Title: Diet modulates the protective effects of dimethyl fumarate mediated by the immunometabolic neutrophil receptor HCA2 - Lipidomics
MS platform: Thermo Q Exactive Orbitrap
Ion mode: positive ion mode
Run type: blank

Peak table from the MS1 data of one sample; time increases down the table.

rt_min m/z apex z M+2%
14.50 475.413 7.7e7 1 6
14.50 419.350 3.5e7 1 4
14.50 569.431 1.2e7 1 9
14.50 531.475 1.0e7 1 7
14.50 535.470 1.6e6 1 -
14.50 479.408 9.1e5 1 -
14.50 492.440 7.7e5 1 -
14.50 570.545 4.4e5 1 -
14.50 401.340 3.8e5 - -
14.53 591.493 9.3e5 1 -
14.53 1099.900 7.7e5 1 38
14.56 663.451 1.0e6 1 -
14.58 576.533 2.5e6 1 -
14.86 563.444 5.1e5 1 8
14.89 517.462 3.8e5 1 6
14.99 772.273 3.5e7 1 61
14.99 755.247 1.4e6 1 55
14.99 341.108 3.7e5 1 15
15.44 529.462 3.4e6 1 7
15.44 666.567 1.6e6 1 11
15.44 569.454 1.1e6 1 8
15.44 545.456 5.9e5 - -
15.44 473.399 5.3e5 1 -
15.47 671.522 2.8e6 1 11
15.47 546.462 3.6e5 1 6
15.56 906.259 1.8e7 1 81
15.65 1355.830 3.9e5 1 89
15.67 647.458 3.6e7 1 11
15.69 1079.897 8.3e5 1 32
15.71 685.436 3.4e5 1 15
15.78 593.599 8.5e5 1 9
15.80 615.581 5.5e5 1 9
15.83 752.622 4.1e5 - -
16.10 517.461 3.5e5 1 -
16.14 846.292 4.9e7 1 72
16.14 829.266 1.6e6 1 72
16.14 888.315 3.6e5 - -
16.14 889.315 3.4e5 1 40
16.31 619.530 9.3e5 1 9
16.47 980.283 2.8e6 1 90
16.47 576.537 1.0e6 1 8
16.47 581.492 7.6e5 1 8
16.50 597.466 4.6e5 1 9
17.01 920.312 2.2e7 1 83
17.01 903.285 3.5e5 1 97
17.20 1054.304 8.1e5 1 100
17.35 733.618 3.4e5 1 13
17.64 647.560 8.7e5 1 10
17.66 689.570 4.0e5 1 11
17.69 994.332 6.4e6 1 91
17.75 628.375 1.7e6 1 10
17.80 1128.321 5.7e5 1 108
18.13 721.580 6.4e5 1 12
18.13 699.599 5.2e5 1 12
18.24 1069.353 2.6e6 1 63
18.24 1068.353 2.4e6 - -
18.31 1202.339 6.5e5 1 -
18.70 1142.371 1.3e6 1 -
18.70 717.602 4.7e5 1 12
18.72 1277.358 1.1e6 1 81
18.72 1276.357 8.8e5 - -
18.92 847.666 4.7e5 1 16
18.92 842.711 4.2e5 1 18
19.10 1351.376 1.5e6 1 89
19.10 1350.375 1.1e6 - -
19.10 1217.390 9.1e5 1 76
19.10 1216.389 7.3e5 - -
19.32 861.681 5.0e5 1 16
19.32 856.725 4.7e5 1 18
19.37 882.740 4.7e5 1 -
19.37 877.784 3.7e5 1 20
19.44 1424.392 1.3e6 1 -
19.46 1291.407 6.7e5 1 76
19.46 1290.407 5.1e5 - -
19.59 882.739 4.2e5 1 -
19.59 877.784 4.0e5 1 17
19.61 745.632 7.4e5 1 13
19.61 740.677 5.2e5 1 13
19.68 771.647 6.1e5 1 -
19.68 766.692 4.7e5 1 -
19.71 875.695 8.9e5 1 17
19.71 870.739 8.8e5 1 20
19.73 1498.409 1.5e6 1 -
19.75 797.662 1.0e6 1 -
19.75 792.707 9.4e5 1 -
19.75 1364.424 3.9e5 1 -
19.84 823.678 5.7e5 1 -
19.84 818.723 5.2e5 1 -
19.92 754.692 3.8e5 1 15
19.94 759.647 4.9e5 1 14
19.97 1572.428 1.4e6 1 -
19.97 1438.443 3.3e5 1 -
19.97 901.725 3.2e5 1 -
20.01 785.663 7.9e5 1 -
20.01 780.707 7.1e5 1 -
20.01 884.755 5.2e5 1 21
20.03 889.710 4.8e5 1 18
20.07 811.678 9.4e5 1 -
20.07 806.723 8.2e5 1 -
20.14 832.738 3.8e5 1 -
20.14 837.694 3.7e5 1 -
20.17 1647.447 1.8e6 1 -
20.17 1646.447 1.1e6 - -
20.17 1513.462 3.9e5 1 109
20.26 773.662 1.8e6 1 14
20.26 768.707 1.8e6 1 13
20.30 794.722 2.4e6 1 -
20.30 799.677 2.3e6 1 -
20.30 899.780 5.3e5 - -
20.33 1721.464 1.9e6 1 -
20.33 1720.464 1.1e6 - -
20.33 1587.480 4.0e5 1 108
20.35 825.693 2.7e6 1 -
20.38 846.753 1.2e6 1 -
20.38 851.708 9.5e5 1 -
20.45 898.777 8.6e5 - -
20.47 820.737 3.4e6 1 -
20.47 1794.483 8.8e5 1 -
20.47 877.724 4.8e5 1 18
20.47 556.531 3.7e5 1 -
20.49 782.722 2.3e6 1 15
20.49 815.781 2.0e6 1 17
20.49 787.677 1.9e6 1 15
20.49 872.769 6.0e5 1 -
20.54 813.693 2.2e6 1 18
20.56 808.738 2.5e6 1 -
20.56 839.708 1.6e6 1 18
20.56 1736.514 4.3e5 1 76
20.59 1868.499 7.7e5 1 -
20.61 865.724 4.2e5 - -
20.63 723.660 2.3e6 1 -
20.67 812.768 3.7e6 1 -
20.67 570.498 2.5e6 - -
20.67 829.669 2.1e6 - -
20.67 1039.719 2.1e6 - -
20.70 829.796 1.6e9 1 16
20.70 570.545 3.2e8 1 8
20.70 834.751 2.2e8 1 16
20.70 1646.513 1.4e8 1 62
20.70 1641.559 1.3e8 1 55
20.70 828.790 9.6e7 - -
20.70 523.470 8.2e7 1 8
20.70 569.539 2.0e7 - -
20.70 833.745 1.3e7 - -
20.70 850.725 7.3e6 1 20
20.70 902.739 6.9e6 1 36
20.70 857.828 5.5e6 1 15
20.70 827.784 4.1e6 - -
20.70 871.820 3.3e6 1 -
20.70 1662.484 2.6e6 1 108
20.70 1038.714 1.9e6 - -
20.70 1174.690 1.8e6 - -
20.70 970.726 1.2e6 - -
20.70 1535.421 1.2e6 1 -
20.70 926.800 1.1e6 - -
20.74 796.737 6.4e6 1 -
20.74 870.824 3.7e6 - -
20.74 829.901 3.2e6 - -
20.74 1106.699 1.9e6 1 -
20.74 919.729 1.6e6 - -
20.74 834.669 1.5e6 - -
20.74 549.486 1.4e6 - -
20.74 872.849 1.4e6 - -
20.74 843.809 1.3e6 1 -
20.74 1613.454 1.2e6 1 -
20.74 725.670 6.7e5 - -
20.74 563.502 5.9e5 - -
20.74 834.685 5.8e5 - -
20.74 832.743 5.7e5 - -
20.77 822.752 7.3e6 1 -
20.77 1540.379 2.7e6 1 63
20.77 2020.532 2.5e6 - -
20.77 1639.465 1.6e6 1 -
20.77 801.692 1.5e6 1 -
20.77 2017.534 1.3e6 - -
20.77 892.709 1.1e6 1 -
20.81 848.767 5.1e6 1 -
20.81 874.784 3.1e6 - -
20.81 900.799 2.6e6 - -
20.81 827.708 2.2e6 1 -
20.81 1628.470 8.4e5 - -
20.86 853.724 2.2e6 1 -
20.86 2091.555 9.4e5 1 -
20.88 879.739 1.3e6 - -
20.88 905.754 1.1e6 - -
20.88 2034.583 4.0e5 - -
20.88 2031.589 3.3e5 1 -
20.90 2164.574 4.6e5 1 -
20.92 810.753 5.0e6 1 -
20.92 815.709 3.3e6 1 15
20.92 537.487 8.9e5 1 8
20.94 841.723 2.0e6 1 -
20.94 867.740 1.0e6 1 -
20.97 2239.595 6.8e5 1 -
20.99 862.784 1.8e6 1 -
20.99 888.800 4.2e5 1 -
21.05 2313.612 5.5e5 1 -
21.07 2387.634 5.3e5 1 -
21.07 857.828 4.2e5 1 -
21.10 902.816 6.8e6 1 23
21.10 907.771 3.6e6 1 21
21.10 603.534 9.5e5 1 -
21.10 954.832 6.7e5 1 26
21.10 1035.857 4.0e5 - -
21.10 959.785 3.3e5 1 28
21.13 824.769 7.7e6 1 18
21.13 876.801 6.0e6 1 -
21.13 850.785 5.8e6 1 -
21.13 829.725 4.3e6 1 17
21.13 881.756 3.2e6 1 -
21.13 855.740 2.9e6 1 -
21.13 551.503 1.9e6 1 -
21.13 577.518 9.8e5 1 -
21.17 2535.671 3.5e5 1 -
21.24 529.461 4.7e5 1 -
21.24 695.573 3.5e5 1 -
21.26 838.785 3.8e6 1 18
21.26 864.801 1.9e6 1 -
21.26 843.741 1.7e6 1 17
21.26 869.756 8.2e5 1 -
21.26 1036.890 7.7e5 1 27
21.26 890.817 7.5e5 1 -
21.26 1001.853 6.4e5 1 29
21.26 565.518 5.4e5 1 -
21.26 2685.709 4.1e5 1 -
21.26 2688.705 3.3e5 - -
21.30 968.849 3.4e5 1 21
21.40 885.860 3.4e5 1 20
21.45 852.802 3.7e6 1 19
21.45 878.817 2.9e6 1 -
21.45 857.757 2.0e6 1 19
21.45 883.773 1.5e6 1 -
21.45 579.535 5.5e5 1 -
21.45 930.849 5.0e5 1 -
21.45 1018.881 3.3e5 - -
21.48 904.833 7.1e6 1 -
21.48 909.788 3.3e6 1 -
21.48 605.550 5.3e5 1 -
21.48 1020.895 3.9e5 1 33
21.48 1003.871 3.7e5 1 25
21.50 982.865 5.2e5 1 23
21.57 866.818 1.4e6 1 19
21.57 892.834 8.4e5 1 -
21.57 871.773 6.0e5 1 17
21.60 996.881 4.2e5 1 22
21.62 918.850 4.6e5 1 -
21.65 316.188 3.4e5 - -
21.69 909.864 3.4e5 - -
21.71 880.831 3.4e6 1 21
21.71 885.788 1.3e6 1 19
21.73 911.804 9.7e5 1 -
21.76 906.847 2.7e6 1 -
21.79 932.862 1.6e6 1 -
21.84 1333.317 9.0e8 1 47
21.84 369.349 3.9e8 1 4
21.84 675.675 2.1e8 1 12
21.84 1990.956 2.0e8 1 92
21.84 1995.908 8.1e7 1 95
21.84 1026.991 5.8e7 1 30
21.84 680.630 5.3e7 1 13
21.84 1989.950 3.4e7 - -
21.84 674.668 1.3e7 - -
21.84 2653.553 8.3e6 1 -
21.84 1315.286 5.2e6 - -
21.84 1025.985 3.7e6 - -
21.84 287.271 2.2e6 - -
21.84 1335.490 2.1e6 - -
21.84 737.692 1.7e6 - -
21.84 257.224 1.6e6 - -
21.84 920.859 1.6e6 1 -
21.84 259.240 1.4e6 - -
21.84 313.287 1.4e6 - -
21.84 521.508 5.2e5 - -
21.87 1332.311 1.1e8 - -
21.87 1316.290 3.9e7 1 46
21.87 1337.263 1.1e7 - -
21.87 1331.304 6.7e6 - -
21.87 2648.595 6.1e6 1 -
21.87 1333.148 4.9e6 1 47
21.87 679.623 3.9e6 - -
21.87 658.648 3.5e6 1 -
21.87 1988.945 2.9e6 - -
21.87 333.324 2.5e6 2 -
21.87 369.374 2.5e6 - -
21.87 333.575 2.4e6 - -
21.87 894.844 1.8e6 1 -
21.87 273.256 1.4e6 - -
21.87 738.696 1.3e6 - -
21.87 2647.582 1.0e6 - -
21.87 497.983 6.6e5 - -
21.87 499.221 5.5e5 - -
21.87 334.814 3.9e5 - -
21.90 1338.270 1.2e8 1 48
21.90 663.451 1.0e6 1 -
21.90 2064.898 8.2e5 - -
21.90 717.726 8.2e5 - -
21.90 294.947 6.5e5 - -
21.90 1354.242 5.8e5 1 -
21.90 1376.346 5.3e5 - -
21.90 295.058 4.8e5 - -
21.92 1406.258 1.3e6 1 -
21.92 946.874 9.9e5 1 -
21.95 1347.329 1.6e6 1 65
21.95 960.893 1.1e6 1 -
21.95 2010.928 5.8e5 - -
21.95 689.693 4.8e5 - -
21.95 1300.260 4.2e5 1 -
21.97 908.861 3.9e6 1 27
21.97 934.878 1.7e6 1 -
21.97 903.818 4.2e5 - -
22.04 913.819 8.1e5 1 17
22.04 939.833 5.2e5 - -
22.09 922.881 1.5e6 1 22
22.11 948.898 9.3e5 1 -
22.11 927.838 5.0e5 1 22
22.11 974.913 3.9e5 1 -
22.11 953.853 3.5e5 1 -
22.28 936.900 1.5e6 1 22
22.28 941.855 6.7e5 1 23
22.30 962.915 7.2e5 1 -
22.37 950.915 9.0e5 1 23
22.39 976.930 3.8e5 1 -
22.42 955.871 3.6e5 1 23
22.56 964.931 6.6e5 1 21
23.33 316.188 4.1e5 - -
36.25 464.464 5.5e5 - -
36.25 524.522 4.3e5 1 -
36.25 580.585 3.6e5 1 -
36.31 492.496 5.1e5 - -
36.33 552.553 4.8e5 - -
36.72 852.852 1.1e6 1 -
36.72 988.827 9.7e5 1 -
36.72 920.839 9.4e5 1 -
36.72 634.874 9.3e5 1 -
36.72 702.862 9.2e5 1 -
36.72 784.864 9.0e5 1 -
36.72 716.877 8.9e5 1 -
36.72 566.887 8.8e5 1 -
36.72 1056.814 8.6e5 1 -
36.72 256.299 8.3e5 1 -
36.72 838.836 8.1e5 1 -
36.72 648.890 8.1e5 1 -
36.72 906.823 8.0e5 1 -
36.72 580.902 7.6e5 1 -
36.72 770.849 7.2e5 1 -
36.72 1124.801 7.2e5 1 -
36.72 974.811 7.1e5 1 -
36.72 498.900 6.9e5 1 -
36.72 444.928 6.5e5 1 -
36.72 430.912 6.3e5 1 -
36.72 1042.797 5.9e5 1 -
36.72 1192.789 5.8e5 1 -
36.72 512.915 5.7e5 - -
36.72 866.868 4.6e5 1 -
36.72 1002.843 4.6e5 1 -
36.72 1110.785 4.6e5 1 -
36.72 934.856 4.4e5 1 -
36.72 1138.818 4.1e5 1 -
36.72 1070.831 4.1e5 1 -
36.72 1260.776 3.9e5 1 -
36.72 730.893 3.5e5 - -
36.72 798.881 3.5e5 - -
36.72 1178.773 3.3e5 1 -
